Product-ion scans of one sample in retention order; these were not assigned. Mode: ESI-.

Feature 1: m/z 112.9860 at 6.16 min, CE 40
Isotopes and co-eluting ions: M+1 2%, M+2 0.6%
Ion m/z,I(rel)
68.9959,100

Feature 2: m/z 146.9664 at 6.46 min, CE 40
Ion m/z,I(rel)
58.9589,4
61.9884,100
87.9254,16
102.9492,23
118.9666,6
123.9468,12

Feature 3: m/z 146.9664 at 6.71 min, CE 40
Ion m/z,I(rel)
61.9884,100
64.9184,4
87.9255,12
102.9490,26
118.9666,5
123.9469,12
126.8435,4

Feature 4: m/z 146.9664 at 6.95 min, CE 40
Ion m/z,I(rel)
61.9884,100
70.9003,4
87.9255,13
102.9490,18
118.9531,5
118.9665,11
123.9470,10

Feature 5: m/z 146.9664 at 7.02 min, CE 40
Ion m/z,I(rel)
55.9662,4
58.9591,5
61.9884,100
75.0957,4
87.9254,13
102.9490,21
118.9664,7
123.9468,10

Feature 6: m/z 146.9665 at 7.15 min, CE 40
Ion m/z,I(rel)
52.9558,4
61.9884,100
87.9254,8
102.9490,12
118.9664,6
123.9470,5
130.8385,4
133.1564,3

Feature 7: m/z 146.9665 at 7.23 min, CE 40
Ion m/z,I(rel)
58.9589,4
61.9884,100
78.0572,4
87.9256,12
102.9491,17
116.8419,4
123.9469,12

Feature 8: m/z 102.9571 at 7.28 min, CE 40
Ion m/z,I(rel)
56.0764,91
61.8019,79
66.1943,100
77.7023,71
78.1917,75
79.6982,92
85.0570,75
85.6061,83
91.5275,86
91.5344,80

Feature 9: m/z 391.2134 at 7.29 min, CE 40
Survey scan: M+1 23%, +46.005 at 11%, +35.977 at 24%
Ion m/z,I(rel)
113.9529,41
114.9947,42
148.9926,41
169.1747,39
174.9705,59
204.0449,47
208.9763,52
303.8004,89
317.6688,41
320.9043,70
391.2136,100

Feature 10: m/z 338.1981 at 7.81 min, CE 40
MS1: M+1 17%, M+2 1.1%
Ion m/z,I(rel)
52.9468,13
54.0309,11
208.9815,14
221.1552,100
235.1223,80
282.2449,14
303.7964,30
314.0395,13

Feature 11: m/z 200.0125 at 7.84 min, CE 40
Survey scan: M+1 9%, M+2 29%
Ion m/z,I(rel)
107.0142,3
119.0143,3
124.9649,2
127.1318,2
154.9482,2
168.9636,5
170.0145,6
186.9746,2
196.0192,2
200.0125,100

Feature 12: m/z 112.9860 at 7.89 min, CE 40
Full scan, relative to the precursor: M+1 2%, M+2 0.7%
Ion m/z,I(rel)
68.9959,100
112.9860,3

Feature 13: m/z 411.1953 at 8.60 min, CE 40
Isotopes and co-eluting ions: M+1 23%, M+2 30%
Ion m/z,I(rel)
78.0698,13
112.9862,29
129.0848,13
156.1200,13
333.3107,13
375.2224,20
393.2328,100

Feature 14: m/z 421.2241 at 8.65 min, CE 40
Ion m/z,I(rel)
53.0746,19
75.0395,19
89.0245,100
206.9788,21
208.9799,36
213.7834,22
303.8063,30
372.7095,24
375.2763,34

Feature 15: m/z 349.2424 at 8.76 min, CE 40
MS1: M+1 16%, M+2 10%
Ion m/z,I(rel)
65.0792,78
93.0815,80
201.7705,90
226.9955,92
230.9901,92
271.2188,100

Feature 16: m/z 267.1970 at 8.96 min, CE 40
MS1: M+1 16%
Ion m/z,I(rel)
59.0139,100
70.9953,5
90.8806,5
96.9602,11
98.9562,63
111.1516,5
128.8510,6
146.1432,5
184.8676,5
246.7710,5
267.1971,59

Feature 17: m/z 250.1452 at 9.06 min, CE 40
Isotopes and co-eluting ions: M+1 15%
Ion m/z,I(rel)
88.9183,1
205.1241,1
208.9783,1
250.1453,100

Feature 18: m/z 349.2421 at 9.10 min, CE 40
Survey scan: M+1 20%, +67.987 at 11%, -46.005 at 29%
Ion m/z,I(rel)
83.8809,39
134.9832,32
208.9751,70
303.8005,100

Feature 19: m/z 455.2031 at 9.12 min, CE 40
Ion m/z,I(rel)
112.9860,23
138.9528,5
154.9481,5
179.1085,3
262.0832,4
303.8034,3
319.2283,9
341.2114,3
355.2144,4
373.2249,18
387.2173,10
391.2351,100
409.2456,71

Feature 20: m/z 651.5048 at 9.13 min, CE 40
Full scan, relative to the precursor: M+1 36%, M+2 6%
Ion m/z,I(rel)
59.0138,6
59.0453,6
126.0590,6
145.1888,6
175.8690,7
179.1081,11
208.1395,6
301.2190,19
310.7519,9
319.2285,100
356.3924,7
513.2297,7

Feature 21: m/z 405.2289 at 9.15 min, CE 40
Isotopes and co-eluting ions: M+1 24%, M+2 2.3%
Ion m/z,I(rel)
61.9884,25
256.8091,5
295.2478,8
305.9790,5
313.2577,16
331.2683,100
342.8968,5
359.2655,6
391.2381,6

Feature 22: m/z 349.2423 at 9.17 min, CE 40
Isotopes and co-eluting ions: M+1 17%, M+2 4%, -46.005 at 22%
Ion m/z,I(rel)
52.8909,80
53.9971,89
55.2465,100
57.3985,71
62.6847,82
67.9945,93
71.3280,79
72.9489,89
73.1329,90
74.8480,79
77.3302,82
96.6285,78
102.6987,78
153.3176,81
252.3696,93

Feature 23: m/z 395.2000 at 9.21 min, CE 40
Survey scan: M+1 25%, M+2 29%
Ion m/z,I(rel)
53.0069,59
54.0652,56
68.0125,49
68.9459,56
102.9490,72
198.8876,74
303.7929,86
311.1696,100
363.2047,73

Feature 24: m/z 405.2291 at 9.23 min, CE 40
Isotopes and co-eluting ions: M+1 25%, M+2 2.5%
Ion m/z,I(rel)
70.8888,4
112.8589,4
200.8437,5
215.2290,6
246.8460,5
295.2466,9
303.7974,8
313.2578,11
331.2680,100
359.2612,6

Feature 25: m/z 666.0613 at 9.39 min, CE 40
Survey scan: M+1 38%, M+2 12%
Ion m/z,I(rel)
74.0086,4
99.9260,9
116.9289,1
125.9292,2
152.9964,2
168.0463,3
171.8493,2
184.0406,6
193.0663,5
208.9758,2
221.0602,3
233.0609,2
248.0483,6
249.0565,3
278.0458,2
303.7984,3
359.0013,3
503.7793,1
544.2642,2
636.0615,2
652.0596,6
666.0623,100

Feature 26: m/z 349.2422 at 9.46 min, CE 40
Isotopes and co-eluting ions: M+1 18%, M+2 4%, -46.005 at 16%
Ion m/z,I(rel)
79.9576,69
106.9809,42
126.9618,36
197.2386,37
208.9750,47
303.1669,54
303.8002,100

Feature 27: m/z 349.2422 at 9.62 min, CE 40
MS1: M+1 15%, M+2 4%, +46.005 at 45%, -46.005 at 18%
Ion m/z,I(rel)
78.9103,40
79.9576,100
82.0460,37
104.9863,38
146.1491,38
151.0390,45
185.9068,49
208.9745,76
260.1798,43
277.2182,42
303.7936,99

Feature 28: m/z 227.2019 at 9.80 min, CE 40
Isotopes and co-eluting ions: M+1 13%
Ion m/z,I(rel)
56.8011,1
227.2022,100

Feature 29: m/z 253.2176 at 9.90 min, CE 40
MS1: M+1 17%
Ion m/z,I(rel)
253.1866,1
253.1931,1
253.2178,100
253.2428,1
253.2487,1

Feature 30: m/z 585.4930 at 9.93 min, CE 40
Ion m/z,I(rel)
78.9592,88
96.9699,12
140.0125,6
152.9964,70
154.0000,4
196.0385,12
197.0419,4
208.9793,3
241.0125,26
253.2178,100
255.2334,53
256.2368,78
257.2398,3
268.0599,4
269.2490,60
270.2523,5
303.7913,2
315.0490,7
452.2790,7
453.2829,34
495.2918,4

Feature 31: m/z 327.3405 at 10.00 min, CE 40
Ion m/z,I(rel)
59.0139,48
77.0601,2
83.0503,3
84.0703,3
88.8643,2
107.8603,2
117.0712,2
119.0868,3
133.1027,3
135.1183,5
175.1497,3
177.1655,7
191.1810,4
208.9731,3
208.9825,4
229.1966,17
249.1862,4
267.2360,3
283.2435,100
284.2476,12
303.7985,7
310.7737,3

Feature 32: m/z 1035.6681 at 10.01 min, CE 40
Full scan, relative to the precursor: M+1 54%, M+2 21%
Ion m/z,I(rel)
78.9592,14
152.9963,3
168.0436,3
224.0698,9
255.2334,100
480.3105,99
540.3313,11

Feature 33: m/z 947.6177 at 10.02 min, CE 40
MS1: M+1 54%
Ion m/z,I(rel)
78.9592,21
140.0123,4
196.0385,8
255.2334,98
452.2793,100

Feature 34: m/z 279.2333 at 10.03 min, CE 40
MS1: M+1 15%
Ion m/z,I(rel)
279.1972,1
279.2046,1
279.2333,100
279.2694,1

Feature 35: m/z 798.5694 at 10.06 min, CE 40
Ion m/z,I(rel)
78.9592,27
152.9964,8
208.9749,5
224.0701,11
255.2336,67
259.2437,5
283.2656,7
303.2338,100
303.7913,7
303.8076,6
339.0398,5
367.2905,5
400.3806,6
480.3107,65

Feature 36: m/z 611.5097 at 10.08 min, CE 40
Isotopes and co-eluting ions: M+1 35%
Ion m/z,I(rel)
78.9592,3
152.9963,2
279.2336,100

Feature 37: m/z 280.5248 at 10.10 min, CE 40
Ion m/z,I(rel)
67.0863,43
68.0616,43
70.0599,100
70.0618,46
124.8418,49
142.1156,46
145.1362,46
159.1803,48
165.1994,41
174.1340,49
182.8808,41
243.7817,46
265.2686,45

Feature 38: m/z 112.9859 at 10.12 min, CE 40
Ion m/z,I(rel)
68.9959,100
112.9860,5

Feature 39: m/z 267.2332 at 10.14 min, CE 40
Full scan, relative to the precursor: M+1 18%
Ion m/z,I(rel)
66.8090,1
267.2335,100

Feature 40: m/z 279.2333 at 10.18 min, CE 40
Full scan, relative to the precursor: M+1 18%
Ion m/z,I(rel)
69.8090,1
279.2336,100

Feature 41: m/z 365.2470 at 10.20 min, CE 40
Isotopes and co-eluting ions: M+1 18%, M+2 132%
Ion m/z,I(rel)
90.8659,48
93.1191,54
110.0818,58
110.1453,52
111.0028,47
138.8534,51
189.9662,48
208.9762,100
230.2424,56
303.7899,75

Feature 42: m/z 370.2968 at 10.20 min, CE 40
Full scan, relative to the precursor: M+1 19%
Ion m/z,I(rel)
79.9575,100
80.9653,43
93.0807,6
99.1348,6
106.9811,48
155.0070,6
262.2543,30
283.2645,15
370.2986,12

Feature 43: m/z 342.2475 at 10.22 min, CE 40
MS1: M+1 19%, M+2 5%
Ion m/z,I(rel)
58.9103,6
157.1281,7
208.9739,13
224.7493,7
229.0766,7
241.2466,7
255.2153,8
272.0883,7
303.7876,9
303.8049,16
339.7604,8
340.1343,8
342.2479,100

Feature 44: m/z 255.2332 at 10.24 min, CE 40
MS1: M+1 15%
Ion m/z,I(rel)
255.2019,1
255.2086,1
255.2333,100
255.2652,1

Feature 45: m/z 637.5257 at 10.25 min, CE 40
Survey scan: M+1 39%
Ion m/z,I(rel)
305.2492,100

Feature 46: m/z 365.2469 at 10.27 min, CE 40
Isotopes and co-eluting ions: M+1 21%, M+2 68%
Ion m/z,I(rel)
85.9130,38
129.0068,33
208.9795,100
214.1801,41
246.0532,42
254.1339,43
265.2536,91
303.7887,77
303.8070,94

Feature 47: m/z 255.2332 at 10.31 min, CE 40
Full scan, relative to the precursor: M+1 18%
Ion m/z,I(rel)
63.8090,1
255.2334,100

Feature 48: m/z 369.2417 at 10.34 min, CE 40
Ion m/z,I(rel)
74.9656,75
80.1146,74
83.0053,74
92.9080,94
93.1049,89
122.1381,69
135.9296,86
196.1452,79
349.0961,100

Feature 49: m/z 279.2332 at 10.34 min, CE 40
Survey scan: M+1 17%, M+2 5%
Ion m/z,I(rel)
69.8090,1
279.2335,100

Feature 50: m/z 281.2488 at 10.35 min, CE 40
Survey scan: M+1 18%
Ion m/z,I(rel)
281.2122,1
281.2490,100
281.2851,1

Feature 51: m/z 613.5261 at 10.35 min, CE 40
Ion m/z,I(rel)
78.9592,5
152.9963,4
196.0384,2
281.2491,100
283.2646,7
284.2680,11
481.3138,4

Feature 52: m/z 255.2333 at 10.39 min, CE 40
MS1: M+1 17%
Ion m/z,I(rel)
63.8090,1
255.2335,100

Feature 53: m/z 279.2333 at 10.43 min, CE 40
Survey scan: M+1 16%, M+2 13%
Ion m/z,I(rel)
69.8090,1
279.2335,100

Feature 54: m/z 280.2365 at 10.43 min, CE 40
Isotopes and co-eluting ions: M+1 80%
Ion m/z,I(rel)
70.0599,1
70.3128,4
70.3153,2
193.2173,1
280.2369,100

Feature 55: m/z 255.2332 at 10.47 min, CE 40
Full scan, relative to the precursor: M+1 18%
Ion m/z,I(rel)
255.2023,1
255.2335,100
255.2652,1

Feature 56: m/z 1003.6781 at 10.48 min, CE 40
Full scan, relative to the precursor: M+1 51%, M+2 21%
Ion m/z,I(rel)
78.9592,16
140.0123,5
196.0384,9
283.2648,100
480.3105,85

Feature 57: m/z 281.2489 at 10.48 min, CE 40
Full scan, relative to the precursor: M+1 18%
Ion m/z,I(rel)
70.3129,1
281.2492,100

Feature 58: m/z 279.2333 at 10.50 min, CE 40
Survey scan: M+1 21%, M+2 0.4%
Ion m/z,I(rel)
279.1979,1
279.2335,100
279.2628,1
279.2690,1

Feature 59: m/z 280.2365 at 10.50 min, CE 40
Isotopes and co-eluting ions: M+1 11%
Ion m/z,I(rel)
70.0600,1
70.0618,1
198.0703,1
204.9010,1
208.9791,1
212.2019,1
230.9299,1
262.2258,1
280.2368,100

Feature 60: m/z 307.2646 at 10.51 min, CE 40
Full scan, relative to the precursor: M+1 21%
Ion m/z,I(rel)
307.2237,1
307.2317,1
307.2648,100
307.3068,1

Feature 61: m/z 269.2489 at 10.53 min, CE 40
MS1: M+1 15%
Ion m/z,I(rel)
62.9641,1
269.2491,100

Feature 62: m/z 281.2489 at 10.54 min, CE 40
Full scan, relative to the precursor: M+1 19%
Ion m/z,I(rel)
70.3129,1
281.2492,100

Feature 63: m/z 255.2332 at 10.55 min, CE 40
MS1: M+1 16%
Ion m/z,I(rel)
255.2013,1
255.2335,100
255.2578,1
255.2651,1

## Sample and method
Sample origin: Homo sapiens
Mass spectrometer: Thermo Q Exactive HF-X Orbitrap
Method: reversed phase C18, negative mode
Material: monocytes (cultured cells)
Treatment: beta-glucan plus physiologic carbon sources
Run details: sample source: Cultured cells; chromatography: Reversed phase; ACQUITY UPLC BEH C18 (100 x 2.1mm,1.7um)
Study: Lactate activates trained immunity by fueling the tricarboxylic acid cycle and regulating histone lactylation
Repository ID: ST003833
